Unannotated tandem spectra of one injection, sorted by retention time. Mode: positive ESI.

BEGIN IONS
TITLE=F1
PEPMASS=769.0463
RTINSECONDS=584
87.046 100
99.080 21
101.097 14
108.089 22
115.075 57
117.092 79
157.124 62
159.138 15
175.133 73
184.074 40
200.122 36
203.130 33
229.144 12
233.177 29
261.175 17
359.207 19
389.253 18
407.304 11
417.247 37
445.286 15
447.299 19
475.290 25
503.319 13
505.339 27
533.336 13
561.365 14
563.387 29
591.380 12
621.423 17
622.423 11
679.468 26
680.468 14
737.506 16
748.523 25
749.031 17
765.523 20
END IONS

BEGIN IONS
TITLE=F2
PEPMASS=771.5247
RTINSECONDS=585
81.033 1
87.046 5
99.081 2
115.077 8
117.092 7
157.123 4
175.134 5
184.073 4
186.125 2
200.123 2
203.129 2
233.175 3
291.216 1
313.202 2
331.211 1
341.195 1
387.238 3
389.252 5
417.249 2
445.285 3
447.296 4
448.297 1
475.291 2
503.323 2
505.339 4
506.343 1
533.340 1
561.366 2
563.381 4
621.426 5
622.429 1
679.468 5
680.469 1
737.506 3
738.516 1
771.526 100
END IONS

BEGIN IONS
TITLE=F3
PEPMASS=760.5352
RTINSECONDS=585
87.046 100
99.082 17
108.088 18
115.076 33
117.092 32
137.107 11
145.087 8
157.124 37
159.140 10
166.129 8
175.134 36
184.075 41
200.122 25
203.129 28
233.176 16
261.172 12
319.215 12
341.197 19
359.203 20
417.249 46
418.255 8
445.238 24
475.292 40
531.323 11
533.331 21
591.382 12
592.376 9
649.423 13
679.466 8
707.456 11
737.508 13
757.520 36
758.027 30
758.441 15
758.524 13
758.949 16
END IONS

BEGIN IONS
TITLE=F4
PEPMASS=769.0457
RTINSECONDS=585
81.034 17
87.046 100
99.082 29
115.076 63
117.091 75
157.123 49
173.120 13
175.133 46
184.074 60
200.121 24
203.128 32
215.146 15
233.178 27
258.165 17
261.173 15
319.216 16
341.193 12
359.207 25
389.252 37
417.248 28
447.295 33
457.286 11
475.293 40
476.293 13
505.338 31
533.331 17
563.381 14
591.374 15
621.421 26
679.462 29
707.461 11
737.510 33
748.530 21
749.025 21
749.520 18
766.523 13
END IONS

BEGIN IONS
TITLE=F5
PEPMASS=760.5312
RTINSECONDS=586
81.033 10
87.046 100
99.082 33
101.099 9
108.087 19
115.076 43
117.092 45
145.087 12
157.123 39
175.134 34
184.073 50
200.122 25
203.127 24
215.164 12
233.176 15
261.173 19
341.196 20
359.208 29
417.247 43
445.234 28
447.294 11
475.290 44
476.299 9
505.337 10
531.320 9
533.339 26
591.379 21
649.413 9
707.455 14
737.516 11
757.012 10
757.527 38
758.019 19
758.443 19
758.532 16
758.950 20
END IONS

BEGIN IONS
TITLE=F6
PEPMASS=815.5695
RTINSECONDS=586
81.033 1
87.045 1
99.082 1
115.075 1
117.092 4
157.105 2
157.123 3
175.134 5
186.125 3
215.147 2
233.176 2
244.169 1
313.199 1
331.212 2
337.108 1
371.240 1
389.253 4
390.258 1
445.286 1
447.296 5
448.293 1
503.323 1
505.339 7
506.341 2
563.383 5
564.383 2
619.404 1
621.424 5
622.424 1
679.469 5
680.476 1
737.508 3
738.510 1
795.553 3
813.564 1
815.571 100
END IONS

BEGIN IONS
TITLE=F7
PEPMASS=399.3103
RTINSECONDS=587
115.967 12
133.102 4
133.973 5
163.076 7
396.455 18
397.293 4
397.464 9
399.311 100
END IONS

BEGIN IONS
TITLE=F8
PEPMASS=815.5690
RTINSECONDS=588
81.033 1
99.081 1
115.076 1
117.092 6
157.104 2
157.122 2
175.134 4
186.124 3
215.146 1
233.176 3
244.166 2
273.188 1
291.218 1
313.200 1
331.212 2
371.240 1
389.254 5
390.257 1
447.297 6
448.303 1
503.325 1
505.339 6
506.341 1
561.361 1
563.380 5
564.383 2
621.424 5
622.426 1
679.463 4
680.470 1
737.506 4
738.513 1
795.547 2
796.549 1
813.594 1
815.569 100
END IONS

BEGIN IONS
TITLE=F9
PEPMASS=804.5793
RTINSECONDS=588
87.046 16
99.082 27
108.086 21
115.076 47
117.092 100
137.108 11
157.108 31
157.121 40
175.134 75
186.125 37
215.146 14
233.175 49
291.217 16
313.199 20
331.212 24
371.244 14
389.253 56
390.258 15
445.281 15
447.297 79
448.302 17
503.323 20
505.340 64
506.342 17
561.370 13
563.382 58
564.383 20
619.408 13
621.424 56
622.428 21
679.469 54
680.472 18
737.508 41
738.509 18
795.551 34
802.898 29
END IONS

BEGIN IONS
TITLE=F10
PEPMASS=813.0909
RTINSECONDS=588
87.046 19
99.082 25
115.076 29
117.092 100
157.103 40
157.122 46
175.134 84
186.125 51
215.147 26
233.177 43
244.166 21
273.191 13
291.218 15
313.199 19
331.211 27
371.243 18
389.255 73
390.254 18
445.278 16
447.295 84
448.299 25
505.338 90
506.338 26
545.371 13
563.380 94
564.387 29
619.408 14
621.421 76
622.426 34
677.448 15
679.465 60
680.467 26
737.506 55
738.518 23
795.553 35
796.556 22
END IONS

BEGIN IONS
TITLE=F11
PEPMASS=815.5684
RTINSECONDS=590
81.034 1
99.082 1
115.076 1
117.092 5
157.104 3
157.122 2
175.134 4
186.125 3
206.140 1
215.146 1
233.176 2
244.167 1
273.188 1
313.200 1
331.212 2
371.244 1
389.253 4
390.255 1
429.286 1
445.282 1
447.296 6
448.300 1
505.338 5
506.339 1
561.366 1
563.380 5
564.382 1
621.422 4
622.429 2
679.463 4
680.472 2
737.510 4
738.510 1
795.554 2
796.554 1
815.569 100
END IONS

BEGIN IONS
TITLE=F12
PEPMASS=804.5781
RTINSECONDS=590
87.046 16
99.082 26
108.087 14
115.077 45
117.092 100
137.109 13
157.106 35
157.122 41
175.134 82
186.125 40
215.147 16
233.177 50
291.217 15
313.200 19
331.212 21
371.242 19
389.253 73
390.257 16
445.280 17
447.297 86
448.300 18
503.322 17
505.338 79
506.341 15
561.366 15
563.381 70
564.384 20
619.408 16
621.423 60
622.427 22
679.465 49
680.470 19
737.509 44
738.513 16
795.548 33
802.895 17
END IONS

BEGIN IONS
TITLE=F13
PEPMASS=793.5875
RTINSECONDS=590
59.054 5
79.066 7
87.046 37
97.065 6
99.082 44
101.097 10
108.087 84
109.091 4
115.076 40
116.078 4
117.092 96
118.096 6
135.101 4
137.108 35
157.123 56
158.127 4
159.139 5
166.129 18
173.119 8
175.134 100
176.137 11
195.148 5
204.155 4
215.165 6
231.160 5
233.177 49
234.179 4
251.189 8
291.220 16
309.227 11
349.258 4
367.273 12
409.279 5
425.312 11
483.355 6
505.338 5
END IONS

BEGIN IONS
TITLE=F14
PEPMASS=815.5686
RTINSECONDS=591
99.082 1
115.076 1
117.092 4
157.104 3
157.121 1
175.134 3
186.125 3
215.145 1
233.177 2
244.168 1
273.189 1
313.198 1
331.210 1
371.243 1
387.238 1
389.254 4
390.258 1
445.278 1
447.296 5
448.300 2
503.322 1
505.339 5
506.341 1
563.380 5
564.383 1
619.409 1
621.423 5
622.428 2
677.449 1
679.465 4
680.469 2
737.509 3
738.512 1
795.548 2
796.556 1
815.568 100
END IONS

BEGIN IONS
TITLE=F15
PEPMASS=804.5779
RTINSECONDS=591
87.046 14
99.082 34
108.086 19
115.076 52
117.092 100
157.105 39
157.123 50
175.134 88
186.125 41
233.176 52
291.219 17
313.201 25
331.211 29
371.243 19
387.238 15
389.253 79
390.255 14
445.280 23
447.296 94
448.300 22
503.323 21
505.338 89
506.344 22
561.363 17
563.381 75
564.382 26
619.408 17
621.423 68
622.426 24
679.465 61
680.470 23
737.510 49
738.515 18
795.550 34
796.554 17
801.046 20
END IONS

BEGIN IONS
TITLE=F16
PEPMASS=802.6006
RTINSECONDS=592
87.045 14
99.081 29
108.087 14
115.076 48
117.092 100
157.106 27
157.123 40
175.134 77
186.125 31
233.176 44
313.200 23
331.212 28
371.243 11
387.238 17
389.253 71
390.257 12
445.282 17
447.297 85
448.298 17
503.323 18
505.339 69
506.341 20
561.368 15
563.382 65
564.384 19
619.407 13
621.424 57
622.429 16
679.465 53
680.469 23
737.507 39
738.510 17
795.552 27
796.552 12
800.545 37
801.049 31
END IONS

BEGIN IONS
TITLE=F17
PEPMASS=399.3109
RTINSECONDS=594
115.965 11
116.975 4
396.458 13
397.464 7
399.310 100
END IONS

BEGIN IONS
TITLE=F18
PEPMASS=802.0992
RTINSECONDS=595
87.046 6
99.081 9
108.087 7
115.076 18
117.092 30
157.105 9
157.124 13
175.134 23
186.125 11
233.176 15
291.219 5
313.200 7
331.209 7
387.237 7
389.254 19
390.256 5
445.282 7
447.296 25
448.296 7
503.325 7
505.338 23
506.344 6
561.368 7
563.380 20
564.385 7
619.410 6
621.422 18
622.427 7
677.450 6
679.466 17
680.470 6
737.507 14
738.516 7
795.551 11
799.540 4
800.545 100
END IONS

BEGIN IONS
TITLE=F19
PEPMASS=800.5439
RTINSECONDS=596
81.033 2
87.046 8
99.082 5
108.087 4
115.076 11
117.092 12
157.105 5
157.123 7
175.133 13
233.176 10
313.199 3
331.214 4
371.242 3
387.239 3
389.250 9
417.249 4
445.283 3
447.294 13
448.299 3
475.290 3
503.324 4
505.338 14
561.366 4
563.381 9
564.385 3
621.425 11
622.419 2
679.466 9
680.464 3
735.492 3
737.511 9
738.507 3
777.539 3
795.546 7
796.546 3
800.545 100
END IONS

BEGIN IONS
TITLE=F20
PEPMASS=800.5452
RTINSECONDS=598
81.032 2
87.045 6
99.081 5
108.086 2
115.076 7
117.092 7
157.122 5
175.134 8
186.124 3
200.122 4
229.144 2
233.174 4
291.219 2
313.201 2
331.210 2
389.251 7
417.250 4
445.281 3
447.295 6
467.323 2
475.291 3
505.341 5
561.367 3
563.384 7
619.400 2
621.424 6
622.428 2
649.413 2
679.466 6
680.471 2
737.506 4
738.511 2
745.524 3
795.551 5
796.550 2
800.546 100
END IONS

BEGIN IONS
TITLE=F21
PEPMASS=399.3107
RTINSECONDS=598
115.964 8
396.460 11
399.309 100
END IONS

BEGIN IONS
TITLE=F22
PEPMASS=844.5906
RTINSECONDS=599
99.081 2
115.076 3
117.092 7
157.104 2
157.124 3
175.134 5
177.121 1
186.124 3
206.140 1
215.146 2
233.174 3
244.166 2
255.159 1
273.189 1
313.202 2
331.209 2
371.242 1
389.254 4
390.258 1
445.284 1
447.298 6
448.298 2
505.337 8
506.342 2
563.382 5
564.379 2
619.400 1
621.423 7
622.430 2
679.467 5
680.467 2
737.511 4
738.512 1
795.549 3
796.557 1
844.590 100
END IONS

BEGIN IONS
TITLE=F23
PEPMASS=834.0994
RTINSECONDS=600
87.044 13
99.082 24
101.097 11
108.087 15
115.076 39
117.092 100
137.108 13
157.106 34
157.121 29
175.134 75
186.125 36
215.145 12
233.175 52
291.219 11
313.198 16
331.210 14
371.245 14
387.236 12
389.254 61
390.259 10
445.277 13
447.293 60
448.300 13
503.326 11
505.337 52
563.380 58
564.389 14
619.402 10
621.423 42
622.430 13
679.462 36
680.468 19
737.511 39
738.510 14
795.552 27
796.551 13
END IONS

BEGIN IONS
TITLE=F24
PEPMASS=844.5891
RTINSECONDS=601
81.034 1
99.081 2
115.076 2
117.092 6
157.105 4
157.122 2
175.133 4
186.125 4
215.146 2
233.176 4
244.164 1
273.188 1
291.220 1
313.201 2
331.212 2
371.241 2
389.253 5
390.257 1
447.295 6
448.298 2
503.321 1
505.340 7
506.341 2
561.367 1
563.381 7
564.386 2
621.421 6
622.424 2
677.450 1
679.467 5
680.469 1
737.506 5
738.512 2
795.548 3
796.549 2
844.590 100
END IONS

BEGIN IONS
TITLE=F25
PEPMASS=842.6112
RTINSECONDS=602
87.047 13
99.081 34
108.087 13
115.076 26
117.092 80
157.105 37
157.123 45
175.133 81
186.125 64
215.146 28
233.176 49
244.167 16
291.219 16
313.202 20
331.211 27
371.243 14
389.254 74
390.256 16
445.280 14
447.295 82
448.298 22
503.323 19
505.338 96
506.343 18
563.382 100
564.386 24
619.400 15
621.422 85
622.425 25
677.450 12
679.466 66
680.466 25
737.509 66
738.508 22
795.547 41
796.554 24
END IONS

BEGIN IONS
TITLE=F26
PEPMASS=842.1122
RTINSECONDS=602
87.046 23
99.082 43
108.087 18
115.076 44
117.092 100
157.105 41
157.123 46
175.133 73
186.124 47
215.149 17
215.161 17
233.175 45
244.167 18
273.190 16
291.219 16
313.199 22
331.212 32
371.243 17
389.254 77
390.255 15
447.296 92
448.301 23
503.324 15
505.338 81
506.343 27
561.364 17
563.380 79
564.383 27
621.423 71
622.428 33
679.464 58
680.473 27
737.509 63
738.513 24
795.552 47
796.556 21
END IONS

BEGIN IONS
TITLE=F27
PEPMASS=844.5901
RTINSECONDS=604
87.045 1
99.081 2
115.076 2
117.092 5
157.104 3
157.123 3
175.133 4
186.125 4
215.146 2
233.176 3
244.167 1
273.184 1
313.201 1
331.213 2
371.241 1
387.237 1
389.253 4
390.253 1
445.282 1
447.295 7
448.300 1
503.325 1
505.338 6
506.344 2
561.367 1
563.379 6
564.384 2
621.421 6
622.428 2
679.464 6
680.467 2
737.508 5
738.511 2
795.551 3
796.558 1
844.589 100
END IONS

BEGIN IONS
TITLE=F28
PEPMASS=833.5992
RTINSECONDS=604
99.081 21
115.077 44
117.092 100
157.106 29
157.122 45
175.134 80
186.125 46
215.148 13
233.175 46
291.218 18
313.200 19
331.211 22
387.239 13
389.253 57
390.255 13
445.279 14
447.295 76
448.299 18
503.322 15
505.338 69
506.340 17
561.369 16
563.381 57
564.385 17
619.402 14
621.423 65
622.425 18
679.463 58
680.469 21
737.506 39
738.513 19
795.549 33
796.556 17
829.561 14
830.069 43
830.569 33
END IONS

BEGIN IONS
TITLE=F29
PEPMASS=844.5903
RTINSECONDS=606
87.045 1
99.081 3
115.076 2
117.091 5
157.105 3
157.122 3
175.134 5
186.124 4
215.146 2
233.175 3
244.166 1
313.199 2
331.212 2
371.244 1
389.254 6
390.255 1
445.278 1
447.297 6
448.298 2
505.336 7
506.340 2
561.363 1
563.380 7
564.387 2
619.407 1
621.422 7
622.430 2
677.450 1
679.466 6
680.470 2
737.511 4
738.508 2
795.551 3
796.554 1
842.112 1
844.590 100
END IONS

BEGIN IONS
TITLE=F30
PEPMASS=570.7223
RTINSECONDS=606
99.083 2
117.091 4
154.058 5
155.079 5
174.073 15
175.070 8
183.076 3
191.020 3
203.093 11
204.092 5
207.017 3
209.034 5
211.029 3
232.115 12
247.050 7
249.065 10
251.061 4
261.139 4
262.135 2
289.100 3
290.157 3
307.106 4
331.213 2
365.152 7
389.256 4
423.188 3
447.296 5
481.231 5
505.335 4
506.340 3
539.277 4
541.276 2
563.380 4
570.723 100
END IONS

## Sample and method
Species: Homo sapiens
MS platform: maXis
Preparation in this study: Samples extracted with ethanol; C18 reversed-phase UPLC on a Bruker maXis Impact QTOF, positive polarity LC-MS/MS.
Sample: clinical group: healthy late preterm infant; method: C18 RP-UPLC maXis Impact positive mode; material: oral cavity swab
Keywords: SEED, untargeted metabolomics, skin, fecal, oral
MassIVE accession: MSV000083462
